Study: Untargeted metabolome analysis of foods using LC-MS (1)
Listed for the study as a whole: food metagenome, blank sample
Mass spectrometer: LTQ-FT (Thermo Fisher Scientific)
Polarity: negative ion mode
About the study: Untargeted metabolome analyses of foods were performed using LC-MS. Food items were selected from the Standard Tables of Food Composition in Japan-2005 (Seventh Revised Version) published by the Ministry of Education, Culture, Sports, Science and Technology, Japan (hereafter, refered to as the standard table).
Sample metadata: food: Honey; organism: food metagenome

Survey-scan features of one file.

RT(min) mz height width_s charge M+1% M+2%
11.49 1358.418 2.1e4 20 1 64 -
11.49 659.163 2.1e4 10 - - -
11.49 675.166 2.0e4 26 - - -
11.49 455.068 2.0e4 12 - - -
11.49 755.199 1.7e4 10 - - -
11.49 611.601 1.6e4 13 - - -
11.49 957.117 1.3e4 72 - - -
11.52 1407.405 3.8e4 8 2 120 -
11.52 813.222 3.8e4 11 2 62 -
11.52 1277.396 3.6e4 11 2 91 -
11.52 628.169 2.6e4 13 - - -
11.52 439.090 2.1e4 10 - - -
11.52 992.275 2.1e4 10 2 67 -
11.52 650.206 1.8e4 18 - - -
11.52 749.417 1.7e4 77 - - -
11.52 1233.374 1.6e4 13 1 89 -
11.52 953.605 1.6e4 17 - - -
11.52 745.216 1.5e4 9 - - -
11.52 592.202 1.5e4 11 - - -
11.52 1203.362 1.2e4 21 - - -
11.52 450.221 9.1e3 13 - - -
11.56 715.205 4.7e4 13 1 34 -
11.56 323.096 4.6e4 20 - - -
11.56 789.121 4.2e4 23 - - -
11.56 466.119 3.4e4 11 - - -
11.56 593.150 3.3e4 13 - - -
11.56 732.198 3.3e4 8 2 73 -
11.56 1353.979 2.4e4 55 - - -
11.56 699.187 1.9e4 8 - - -
11.56 237.060 1.7e4 10 - - -
11.56 502.183 1.6e4 11 - - -
11.56 387.102 7.7e3 8 - - -
11.59 488.157 4.7e4 10 - - -
11.59 1245.863 4.5e4 11 2 84 -
11.59 1071.326 4.3e4 11 1 44 -
11.59 789.137 3.5e4 13 - - -
11.59 1416.410 2.7e4 8 - - -
11.59 1416.912 2.2e4 11 - - -
11.59 460.163 2.1e4 11 - - -
11.59 1196.374 2.0e4 9 - - -
11.59 1448.945 1.7e4 10 - - -
11.59 343.111 1.4e4 17 - - -
11.59 681.307 1.2e4 8 - - -
11.62 619.141 3.3e4 10 - - -
11.62 1041.317 2.6e4 11 - - -
11.62 653.276 2.4e4 10 - - -
11.62 667.292 2.3e4 11 - - -
11.62 729.192 2.1e4 9 1 47 -
11.62 373.096 2.0e4 11 - - -
11.62 920.653 1.8e4 8 - - -
11.62 651.174 1.4e4 8 - - -
11.62 683.232 8.9e3 12 - - -
11.62 699.227 8.6e3 8 - - -
11.62 451.067 8.1e3 12 - - -
11.65 457.092 2.6e4 13 - - -
11.65 387.117 1.3e4 13 - - -
11.65 1196.875 1.2e4 12 - - -
11.65 325.182 8.5e3 18 - - -
11.68 567.171 4.4e4 14 - - -
11.68 1367.424 2.6e4 14 2 83 -
11.71 394.589 1.5e4 12 - - -
11.71 539.177 1.3e4 10 - - -
11.71 460.351 1.2e4 12 - - -
11.71 863.276 7.6e3 12 - - -
11.75 215.032 3.9e4 8 - - -
11.75 217.028 1.3e4 14 - - -
11.75 424.941 1.0e4 22 - - -
11.82 424.948 9.0e3 21 - - -
11.85 491.227 1.9e4 67 - - -
11.85 195.049 7.8e3 14 - - -
11.89 1223.341 1.8e4 23 1 45 32
11.92 1061.296 1.9e4 28 1 41 33
11.95 217.029 3.5e4 19 1 7 -
11.95 394.585 9.5e3 15 - - -
12.17 613.746 8.5e3 7 - - -
12.17 690.460 7.1e3 7 - - -
12.21 255.070 2.6e4 11 - - -
12.25 406.124 3.4e4 6 - - -
12.25 505.242 2.0e4 70 - - -
12.25 424.923 1.9e4 10 - - -
12.25 368.266 9.4e3 14 - - -
12.28 360.120 3.2e4 18 - - -
12.28 393.077 2.7e4 33 - - -
12.28 394.568 1.8e4 9 - - -
12.28 460.328 1.2e4 14 - - -
12.31 226.063 2.8e4 14 - - -
12.31 329.106 2.7e4 65 - - -
12.31 953.605 8.8e3 14 - - -
12.31 954.993 8.6e3 9 - - -
12.31 1109.976 7.7e3 21 - - -
12.31 653.205 7.6e3 13 - - -
12.31 564.272 6.9e3 17 - - -
12.34 396.096 4.5e4 15 - - -
12.34 613.755 2.5e4 20 - - -
12.37 690.487 4.8e4 16 - - -
12.37 277.031 2.7e4 53 - - -
12.37 448.134 2.1e4 11 - - -
12.37 368.269 1.3e4 15 - - -
12.37 506.245 7.6e3 13 - - -
12.37 389.127 6.4e3 15 - - -
